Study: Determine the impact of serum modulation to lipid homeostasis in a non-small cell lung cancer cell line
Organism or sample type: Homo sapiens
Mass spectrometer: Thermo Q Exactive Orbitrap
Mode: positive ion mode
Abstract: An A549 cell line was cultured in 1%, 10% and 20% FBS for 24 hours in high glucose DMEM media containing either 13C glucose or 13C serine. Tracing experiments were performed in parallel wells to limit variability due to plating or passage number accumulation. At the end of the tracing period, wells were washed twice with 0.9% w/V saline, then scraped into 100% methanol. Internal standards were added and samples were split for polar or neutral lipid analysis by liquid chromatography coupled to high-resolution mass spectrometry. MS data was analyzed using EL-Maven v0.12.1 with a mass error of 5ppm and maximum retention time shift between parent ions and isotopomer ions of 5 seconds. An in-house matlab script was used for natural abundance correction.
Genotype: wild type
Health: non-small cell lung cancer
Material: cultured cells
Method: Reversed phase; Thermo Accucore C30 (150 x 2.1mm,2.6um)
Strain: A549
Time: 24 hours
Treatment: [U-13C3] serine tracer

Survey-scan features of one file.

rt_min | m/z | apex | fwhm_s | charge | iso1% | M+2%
25.33 | 1363.201 | 1.5e6 | 6 | 1 | 110 | 54
25.33 | 899.745 | 1.2e6 | 9 | 1 | 67 | 25
25.35 | 369.351 | 1.2e7 | 12 | 1 | 30 | 4
25.35 | 695.572 | 2.3e6 | 7 | 1 | 53 | 13
25.38 | 579.534 | 1.3e6 | 9 | 1 | 38 | -
25.40 | 1389.216 | 9.3e5 | 6 | 1 | 87 | 50
25.41 | 852.801 | 3.7e7 | 7 | 1 | 60 | 18
25.42 | 716.634 | 3.0e7 | 8 | 1 | 54 | 14
25.42 | 857.756 | 2.9e6 | 7 | 1 | 54 | 16
25.44 | 721.588 | 2.6e6 | 8 | 1 | 53 | 12
25.44 | 910.821 | 9.4e5 | 6 | 1 | 72 | -
25.57 | 742.650 | 1.7e7 | 8 | 1 | 56 | 13
25.57 | 956.864 | 2.9e6 | 25 | 1 | 63 | 20
25.57 | 747.605 | 2.1e6 | 7 | 1 | 48 | 11
25.58 | 1032.895 | 1.9e6 | 9 | 1 | 69 | -
25.64 | 1006.880 | 1.2e6 | 14 | 1 | 72 | -
25.67 | 918.850 | 2.2e6 | 11 | 1 | 62 | -
25.72 | 862.823 | 1.8e6 | 7 | 1 | 52 | 17
25.74 | 892.835 | 4.9e6 | 7 | 1 | 53 | 15
25.75 | 982.880 | 1.7e6 | 31 | 1 | 62 | -
25.79 | 647.647 | 2.8e6 | 6 | 1 | 41 | 8
25.81 | 836.807 | 2.9e6 | 8 | 1 | 51 | 14
25.82 | 866.818 | 1.5e6 | 7 | 1 | 55 | 17
25.82 | 1270.215 | 8.5e5 | 5 | 1 | 95 | 45
25.84 | 1263.172 | 2.1e6 | 6 | 1 | 102 | 44
25.86 | 640.603 | 8.9e6 | 8 | 1 | 47 | 9
25.86 | 645.558 | 1.1e6 | 8 | 1 | 44 | 10
25.89 | 1034.911 | 1.3e6 | 12 | 1 | 69 | -
25.91 | 1289.187 | 1.5e6 | 6 | 1 | 95 | 48
25.93 | 369.351 | 9.1e6 | 23 | 1 | 30 | -
25.94 | 666.619 | 1.6e7 | 8 | 1 | 51 | 10
25.94 | 671.573 | 1.7e6 | 8 | 1 | 44 | 10
25.94 | 1008.895 | 1.3e6 | 27 | 1 | 71 | -
25.94 | 810.791 | 1.3e6 | 7 | 1 | 52 | 16
25.94 | 1315.202 | 1.0e6 | 6 | 1 | 99 | 56
25.96 | 376.395 | 2.1e6 | 11 | 1 | 28 | 4
25.97 | 699.678 | 7.0e6 | 7 | 1 | 50 | 10
25.99 | 958.880 | 3.8e6 | 16 | 1 | 61 | -
26.01 | 692.634 | 8.5e6 | 15 | 1 | 50 | 10
26.03 | 614.587 | 8.4e5 | 7 | 1 | 44 | 9
26.04 | 932.865 | 1.1e7 | 12 | 1 | 64 | 16
26.06 | 725.693 | 4.0e6 | 6 | 1 | 48 | 10
26.11 | 718.650 | 1.6e7 | 8 | 1 | 54 | 12
26.11 | 723.605 | 1.4e6 | 8 | 1 | 54 | 15
26.14 | 984.895 | 1.2e6 | 25 | - | - | -
26.17 | 906.849 | 2.1e7 | 8 | 1 | 64 | 18
26.17 | 911.804 | 1.8e6 | 8 | 1 | 61 | 19
26.17 | 985.898 | 8.7e5 | 24 | 1 | 32 | -
26.24 | 880.834 | 1.3e7 | 8 | 1 | 60 | 16
26.24 | 885.788 | 1.1e6 | 8 | 1 | 62 | 19
26.33 | 654.619 | 3.0e6 | 7 | 1 | 43 | 9
26.35 | 744.666 | 6.2e6 | 13 | 1 | 53 | 12
26.38 | 1060.927 | 1.9e6 | 8 | 1 | 72 | -
26.42 | 946.880 | 1.0e6 | 10 | 1 | 65 | 23
26.44 | 770.682 | 9.5e6 | 7 | 1 | 58 | 13
26.61 | 1034.912 | 1.5e6 | 9 | 1 | 73 | -
26.69 | 864.838 | 1.1e6 | 9 | 1 | 64 | 18
26.70 | 1008.895 | 9.6e5 | 8 | 1 | 72 | -
26.70 | 1062.942 | 9.0e5 | 10 | 1 | 76 | -
26.77 | 986.911 | 4.3e6 | 13 | 1 | 64 | 19
26.77 | 675.677 | 3.7e6 | 7 | 1 | 46 | 10
26.77 | 376.395 | 1.9e6 | 8 | 1 | 27 | -
26.78 | 1326.277 | 2.0e6 | 6 | 1 | 96 | 46
26.79 | 838.822 | 1.1e6 | 7 | 1 | 53 | 17
26.83 | 668.634 | 4.3e7 | 9 | 1 | 49 | 12
26.83 | 1319.234 | 1.8e7 | 7 | 1 | 100 | 48
26.83 | 1324.188 | 1.9e6 | 7 | 1 | 97 | 48
26.84 | 369.351 | 2.2e7 | 9 | 1 | 31 | 4
26.84 | 960.895 | 7.8e6 | 12 | 1 | 63 | 20
26.84 | 640.317 | 5.5e6 | 985 | 1 | 29 | -
26.84 | 570.301 | 5.3e6 | 981 | - | - | -
26.84 | 673.588 | 3.2e6 | 10 | 1 | 44 | 12
26.87 | 1345.248 | 1.1e6 | 6 | 1 | 93 | 68
26.88 | 694.649 | 3.5e6 | 8 | 1 | 47 | 7
26.94 | 1036.925 | 1.1e6 | 27 | 1 | 68 | -
26.95 | 720.665 | 3.3e6 | 8 | 1 | 49 | 10
26.95 | 1012.925 | 8.7e5 | 21 | 1 | 64 | -
26.99 | 934.880 | 4.7e6 | 15 | 1 | 57 | -
27.01 | 1293.218 | 1.0e6 | 8 | 1 | 94 | 54
27.04 | 746.681 | 2.2e6 | 8 | 1 | 50 | 15
27.06 | 647.573 | 1.1e6 | 9 | 1 | 42 | 11
27.07 | 642.618 | 8.4e6 | 8 | 1 | 47 | 9
27.07 | 1267.204 | 6.1e6 | 6 | 1 | 98 | 43
27.08 | 1272.157 | 1.0e6 | 7 | 1 | 91 | 49
27.12 | 908.865 | 2.7e6 | 9 | 1 | 57 | 19
27.13 | 772.697 | 4.3e6 | 7 | 1 | 54 | 13
27.49 | 1062.942 | 1.5e6 | 8 | 1 | 76 | -
27.57 | 1014.943 | 2.9e6 | 9 | 1 | 68 | 22
27.58 | 1036.926 | 1.1e6 | 7 | 1 | 70 | -
27.65 | 988.928 | 7.3e6 | 9 | 1 | 65 | 19
27.80 | 1064.957 | 1.0e6 | 8 | 1 | 78 | 35
27.82 | 696.665 | 3.9e6 | 8 | 1 | 49 | 11
27.82 | 369.351 | 1.9e6 | 10 | 1 | 27 | 5
27.89 | 748.696 | 1.4e6 | 8 | 1 | 52 | 13
27.92 | 962.911 | 5.7e6 | 10 | 1 | 62 | 18
28.02 | 936.896 | 2.0e6 | 9 | 1 | 63 | 19
28.10 | 369.351 | 2.1e6 | 9 | 1 | 33 | 4
28.11 | 670.649 | 2.9e6 | 8 | 1 | 43 | 10
28.69 | 1016.958 | 2.9e6 | 8 | 1 | 66 | 21
28.79 | 990.943 | 6.1e6 | 8 | 1 | 66 | 19
